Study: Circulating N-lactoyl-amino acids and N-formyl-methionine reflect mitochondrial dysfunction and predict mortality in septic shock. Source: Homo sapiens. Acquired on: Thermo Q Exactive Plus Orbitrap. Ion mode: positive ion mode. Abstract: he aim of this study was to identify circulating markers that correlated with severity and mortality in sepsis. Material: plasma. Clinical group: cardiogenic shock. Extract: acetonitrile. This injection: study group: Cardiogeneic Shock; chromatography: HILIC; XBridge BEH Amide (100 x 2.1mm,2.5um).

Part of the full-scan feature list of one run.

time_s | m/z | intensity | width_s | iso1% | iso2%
303 | 140.068 | 3.8e5 | 12 | - | -
303 | 233.113 | 3.6e5 | 9 | - | -
303 | 286.101 | 3.2e5 | 5 | - | -
303 | 157.097 | 2.7e5 | 9 | - | -
303 | 433.236 | 2.5e5 | 7 | - | -
303 | 359.124 | 2.5e5 | 17 | - | -
303 | 131.081 | 2.4e5 | 7 | - | -
303 | 205.101 | 2.4e5 | 5 | - | -
303 | 443.166 | 2.0e5 | 7 | - | -
303 | 408.149 | 1.9e5 | 6 | - | -
303 | 143.118 | 1.2e5 | 11 | - | -
303 | 477.213 | 1.2e5 | 19 | - | -
304 | 158.092 | 9.8e5 | 6 | - | -
304 | 145.097 | 7.9e5 | 7 | - | -
304 | 284.149 | 4.1e5 | 7 | - | -
304 | 318.181 | 3.0e5 | 9 | - | -
304 | 288.084 | 2.5e5 | 5 | - | -
304 | 219.047 | 2.5e5 | 7 | - | -
304 | 395.156 | 2.4e5 | 8 | - | -
304 | 142.086 | 2.0e5 | 9 | - | -
304 | 377.141 | 1.4e5 | 6 | - | -
304 | 225.067 | 1.4e5 | 6 | - | -
304 | 113.071 | 8.9e4 | 33 | - | -
305 | 165.055 | 1.1e6 | 13 | 10 | -
305 | 389.135 | 7.7e5 | 13 | - | -
305 | 311.048 | 6.3e5 | 5 | - | -
305 | 383.115 | 6.1e5 | 13 | 18 | -
305 | 130.050 | 5.2e5 | 14 | - | -
305 | 119.016 | 4.5e5 | 6 | - | -
305 | 177.087 | 4.4e5 | 5 | - | -
305 | 350.084 | 4.4e5 | 7 | - | -
305 | 230.113 | 4.2e5 | 6 | - | -
305 | 242.113 | 3.4e5 | 5 | - | -
305 | 643.379 | 3.4e5 | 6 | 47 | -
305 | 160.108 | 2.8e5 | 5 | - | -
305 | 663.299 | 2.5e5 | 10 | 49 | -
305 | 172.133 | 2.4e5 | 14 | - | -
305 | 346.054 | 1.8e5 | 5 | - | -
305 | 178.053 | 1.7e5 | 5 | - | -
305 | 396.126 | 1.5e5 | 12 | - | -
305 | 187.071 | 1.5e5 | 5 | - | -
305 | 403.141 | 1.4e5 | 14 | - | -
305 | 98.060 | 1.4e5 | 13 | - | -
305 | 430.161 | 1.3e5 | 15 | - | -
305 | 304.991 | 1.2e5 | 8 | - | -
305 | 418.131 | 1.2e5 | 7 | - | -
305 | 157.024 | 1.1e5 | 6 | - | -
305 | 301.118 | 1.1e5 | 15 | - | -
305 | 103.050 | 1.1e5 | 14 | - | -
305 | 95.049 | 9.9e4 | 14 | - | -
305 | 153.066 | 9.2e4 | 22 | - | -
305 | 180.102 | 9.1e4 | 21 | - | -
305 | 99.066 | 8.7e4 | 14 | - | -
305 | 187.079 | 6.7e4 | 10 | - | -
305 | 607.310 | 6.6e4 | 12 | - | -
305 | 623.306 | 5.9e4 | 8 | - | -
307 | 648.335 | 1.1e6 | 6 | 32 | -
307 | 295.129 | 1.1e6 | 6 | 17 | -
307 | 219.026 | 9.7e5 | 16 | - | -
307 | 273.058 | 7.1e5 | 6 | - | -
307 | 174.124 | 6.9e5 | 7 | - | -
307 | 397.122 | 6.0e5 | 14 | - | -
307 | 509.162 | 5.5e5 | 6 | 27 | -
307 | 254.138 | 5.3e5 | 6 | - | -
307 | 468.249 | 4.5e5 | 15 | 31 | -
307 | 221.063 | 4.3e5 | 14 | - | -
307 | 147.076 | 4.0e5 | 16 | - | -
307 | 567.277 | 4.0e5 | 6 | - | -
307 | 174.087 | 3.6e5 | 19 | - | -
307 | 123.044 | 3.6e5 | 13 | - | -
307 | 261.088 | 3.3e5 | 8 | - | -
307 | 504.207 | 2.8e5 | 6 | - | -
307 | 152.071 | 2.7e5 | 10 | - | -
307 | 91.054 | 2.4e5 | 19 | - | -
307 | 270.078 | 2.2e5 | 9 | - | -
307 | 304.082 | 2.1e5 | 7 | - | -
307 | 390.105 | 1.9e5 | 13 | - | -
307 | 227.083 | 1.9e5 | 13 | - | -
307 | 215.999 | 1.9e5 | 6 | - | -
307 | 219.097 | 1.9e5 | 8 | - | -
307 | 147.113 | 1.3e5 | 20 | - | -
307 | 391.284 | 1.3e5 | 25 | - | -
307 | 328.102 | 1.1e5 | 8 | - | -
307 | 194.048 | 1.1e5 | 10 | - | -
307 | 104.053 | 1.0e5 | 14 | - | -
307 | 115.087 | 9.8e4 | 12 | - | -
307 | 359.134 | 9.7e4 | 7 | - | -
307 | 670.315 | 9.0e4 | 5 | - | -
307 | 217.118 | 7.8e4 | 12 | - | -
307 | 479.229 | 7.6e4 | 14 | - | -
307 | 237.087 | 7.5e4 | 9 | - | -
308 | 123.055 | 6.9e5 | 3 | - | -
308 | 161.128 | 5.6e5 | 12 | - | -
308 | 626.353 | 5.5e5 | 5 | - | -
308 | 201.087 | 4.5e5 | 6 | - | -
308 | 142.063 | 4.2e5 | 6 | - | -
308 | 218.113 | 4.0e5 | 6 | - | -
308 | 243.095 | 2.9e5 | 5 | - | -
308 | 114.055 | 2.7e5 | 23 | - | -
308 | 490.207 | 2.5e5 | 10 | 36 | -
308 | 126.055 | 2.3e5 | 8 | - | -
308 | 220.069 | 2.0e5 | 5 | - | -
308 | 529.142 | 2.0e5 | 8 | - | -
308 | 239.106 | 2.0e5 | 10 | - | -
308 | 591.315 | 1.5e5 | 13 | - | -
308 | 263.088 | 1.3e5 | 13 | - | -
308 | 96.068 | 1.3e5 | 6 | - | -
308 | 370.129 | 1.2e5 | 5 | - | -
308 | 168.065 | 1.1e5 | 6 | - | -
308 | 175.119 | 1.0e5 | 14 | - | -
308 | 128.107 | 9.5e4 | 63 | - | -
308 | 196.082 | 8.9e4 | 8 | - | -
308 | 178.071 | 8.4e4 | 9 | - | -
309 | 133.061 | 1.1e6 | 6 | - | -
309 | 197.053 | 9.2e5 | 8 | - | -
309 | 115.050 | 9.0e5 | 5 | - | -
309 | 204.087 | 8.4e5 | 7 | - | -
309 | 236.095 | 7.2e5 | 8 | 10 | -
309 | 391.101 | 6.3e5 | 14 | 14 | -
309 | 111.055 | 6.2e5 | 14 | - | -
309 | 80.948 | 5.3e5 | 9 | - | -
309 | 144.066 | 4.5e5 | 13 | - | -
309 | 150.077 | 4.2e5 | 7 | - | -
309 | 225.046 | 4.2e5 | 13 | - | -
309 | 194.118 | 4.1e5 | 25 | - | -
309 | 148.047 | 4.0e5 | 6 | - | -
309 | 155.043 | 3.7e5 | 5 | - | -
309 | 331.128 | 3.4e5 | 12 | - | -
309 | 186.076 | 3.3e5 | 7 | - | -
309 | 221.113 | 2.6e5 | 7 | - | -
309 | 160.043 | 2.3e5 | 6 | - | -
309 | 210.073 | 2.2e5 | 7 | - | -
309 | 87.026 | 1.6e5 | 6 | - | -
309 | 220.118 | 1.6e5 | 7 | - | -
309 | 73.011 | 1.5e5 | 6 | - | -
309 | 160.060 | 1.4e5 | 9 | - | -
309 | 159.076 | 1.4e5 | 9 | - | -
309 | 241.129 | 1.3e5 | 7 | - | -
309 | 418.156 | 1.3e5 | 15 | - | -
309 | 179.043 | 1.2e5 | 8 | - | -
309 | 247.060 | 1.2e5 | 10 | - | -
309 | 758.568 | 1.2e5 | 21 | - | -
309 | 283.116 | 1.0e5 | 7 | - | -
309 | 586.358 | 1.0e5 | 15 | - | -
309 | 103.021 | 9.7e4 | 5 | - | -
309 | 330.094 | 9.2e4 | 10 | - | -
309 | 642.320 | 9.1e4 | 9 | - | -
309 | 205.086 | 7.2e4 | 15 | - | -
309 | 207.066 | 5.9e4 | 7 | - | -
310 | 136.076 | 1.2e6 | 13 | - | -
310 | 318.131 | 1.1e6 | 6 | - | -
310 | 175.071 | 5.3e5 | 7 | - | -
310 | 89.042 | 4.2e5 | 10 | - | -
310 | 158.045 | 3.9e5 | 6 | - | -
310 | 163.060 | 3.6e5 | 9 | - | -
310 | 334.093 | 2.5e5 | 7 | - | -
310 | 315.082 | 2.4e5 | 7 | - | -
310 | 238.074 | 2.2e5 | 6 | - | -
310 | 82.945 | 1.9e5 | 10 | - | -
310 | 393.227 | 1.9e5 | 5 | - | -
310 | 105.037 | 1.7e5 | 6 | - | -
310 | 435.238 | 1.7e5 | 5 | - | -
310 | 339.038 | 1.7e5 | 10 | - | -
310 | 365.105 | 1.6e5 | 9 | - | -
310 | 169.080 | 1.5e5 | 7 | - | -
310 | 167.073 | 1.2e5 | 5 | - | -
310 | 340.113 | 1.2e5 | 6 | - | -
310 | 185.092 | 1.1e5 | 14 | - | -
310 | 337.142 | 1.0e5 | 18 | - | -
310 | 150.086 | 9.7e4 | 7 | - | -
310 | 303.133 | 9.7e4 | 7 | - | -
310 | 386.146 | 8.2e4 | 8 | - | -
310 | 81.034 | 8.2e4 | 10 | - | -
310 | 185.103 | 7.7e4 | 5 | - | -
310 | 392.166 | 7.7e4 | 10 | - | -
310 | 223.081 | 7.4e4 | 13 | - | -
311 | 186.107 | 1.1e6 | 8 | 6 | -
311 | 150.058 | 5.0e5 | 10 | - | -
311 | 248.090 | 3.9e5 | 6 | - | -
311 | 97.028 | 3.9e5 | 10 | - | -
311 | 120.081 | 3.8e5 | 16 | - | -
311 | 127.039 | 3.7e5 | 10 | - | -
311 | 151.070 | 3.3e5 | 10 | - | -
311 | 390.248 | 3.1e5 | 6 | - | -
311 | 205.097 | 1.9e5 | 13 | - | -
311 | 333.115 | 1.4e5 | 5 | - | -
311 | 624.290 | 1.4e5 | 8 | - | -
311 | 413.225 | 1.3e5 | 8 | - | -
311 | 109.029 | 1.2e5 | 12 | - | -
311 | 124.039 | 1.2e5 | 21 | - | -
311 | 203.114 | 1.2e5 | 8 | - | -
311 | 99.044 | 9.4e4 | 8 | - | -
311 | 235.071 | 8.8e4 | 13 | - | -
311 | 429.173 | 8.7e4 | 7 | - | -
311 | 82.052 | 8.2e4 | 13 | - | -
311 | 101.071 | 6.7e4 | 20 | - | -
312 | 254.088 | 1.0e6 | 6 | - | -
312 | 479.202 | 9.1e5 | 9 | 27 | -
312 | 162.076 | 7.5e5 | 19 | - | -
312 | 317.056 | 5.6e5 | 14 | 19 | -
